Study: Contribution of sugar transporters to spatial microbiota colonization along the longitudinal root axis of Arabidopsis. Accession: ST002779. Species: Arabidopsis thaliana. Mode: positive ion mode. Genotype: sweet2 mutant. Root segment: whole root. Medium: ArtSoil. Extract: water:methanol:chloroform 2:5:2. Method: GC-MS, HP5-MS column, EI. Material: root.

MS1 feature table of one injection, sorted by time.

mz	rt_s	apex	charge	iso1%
242.1	1435	2.8e3	-	-
68.0	1435	2.8e3	-	-
170.1	1435	2.6e3	-	-
175.1	1435	1.8e4	-	-
83.1	1435	1.8e4	-	-
215.2	1435	1.8e4	-	-
67.1	1435	1.7e4	-	-
157.1	1435	1.6e4	-	-
117.0	1435	1.6e4	-	-
355.3	1435	1.5e4	-	-
303.3	1435	1.5e4	1	27
329.3	1435	1.5e4	1	33
199.1	1435	1.3e4	-	-
134.1	1435	1.3e4	-	-
137.1	1435	1.3e4	-	-
171.1	1435	1.2e4	-	-
132.1	1435	1.2e4	-	-
108.1	1435	1.2e4	-	-
185.1	1435	1.1e4	-	-
106.1	1435	1.1e4	-	-
354.3	1435	1.1e4	-	-
214.1	1435	1.1e4	-	-
174.1	1435	1.0e4	-	-
151.1	1435	1.0e4	1	17
245.2	1435	1.0e4	1	25
229.2	1435	1.0e4	1	27
273.2	1435	9.3e3	-	-
368.3	1435	8.5e3	1	30
227.1	1435	8.3e3	-	-
302.3	1435	8.2e3	-	-
241.2	1435	8.2e3	-	-
169.1	1435	8.2e3	-	-
197.1	1435	7.9e3	-	-
179.1	1435	7.9e3	-	-
193.1	1435	7.6e3	-	-
118.1	1435	7.2e3	-	-
110.1	1435	7.1e3	-	-
288.3	1435	7.0e3	-	-
139.1	1435	6.9e3	1	18
395.4	1435	6.4e3	-	-
172.1	1435	6.1e3	-	-
103.0	1435	6.1e3	-	-
200.1	1435	5.9e3	-	-
196.1	1435	5.8e3	-	-
141.1	1435	5.4e3	-	-
367.3	1435	5.1e3	-	-
116.0	1435	5.1e3	-	-
101.0	1435	4.6e3	-	-
182.1	1435	4.3e3	-	-
176.1	1435	4.1e3	-	-
269.1	1435	4.0e3	-	-
353.3	1435	4.0e3	-	-
345.2	1435	3.8e3	-	-
153.1	1435	3.7e3	-	-
249.1	1435	3.4e3	-	-
211.1	1435	3.3e3	-	-
168.1	1435	3.3e3	-	-
104.0	1435	3.2e3	-	-
328.2	1435	3.2e3	-	-
315.2	1435	3.2e3	-	-
138.1	1435	3.2e3	-	-
198.1	1435	2.8e3	-	-
222.1	1435	2.6e3	-	-
346.1	1435	2.5e3	-	-
210.0	1435	2.4e3	-	-
184.1	1435	2.4e3	-	-
251.0	1435	2.3e3	-	-
299.1	1435	2.3e3	-	-
297.1	1435	2.3e3	-	-
61.0	1435	2.3e3	-	-
259.2	1436	1.2e4	1	25
247.2	1436	1.1e4	-	-
187.1	1436	1.0e4	-	-
287.2	1436	7.9e3	-	-
221.1	1436	7.8e3	-	-
205.1	1436	7.0e3	-	-
233.2	1436	6.5e3	-	-
92.1	1436	5.9e3	-	-
156.1	1436	5.7e3	-	-
128.1	1436	4.9e3	-	-
342.2	1436	4.3e3	-	-
289.2	1436	4.0e3	-	-
80.1	1436	3.7e3	-	-
202.1	1436	3.7e3	-	-
188.1	1436	3.6e3	-	-
89.0	1436	3.4e3	-	-
339.2	1436	3.3e3	-	-
485.5	1436	3.3e3	-	-
194.1	1436	3.0e3	-	-
126.0	1436	2.3e3	-	-
166.0	1436	2.2e3	-	-
484.4	1436	4.2e3	-	-
97.0	1455	2.8e3	-	-
221.1	1462	1.2e4	-	-
356.0	1462	3.5e3	-	-
430.1	1462	2.7e3	-	-
295.1	1462	4.5e3	-	-
369.1	1463	2.7e3	-	-
222.0	1463	2.9e3	-	-
355.1	1463	8.3e3	-	-
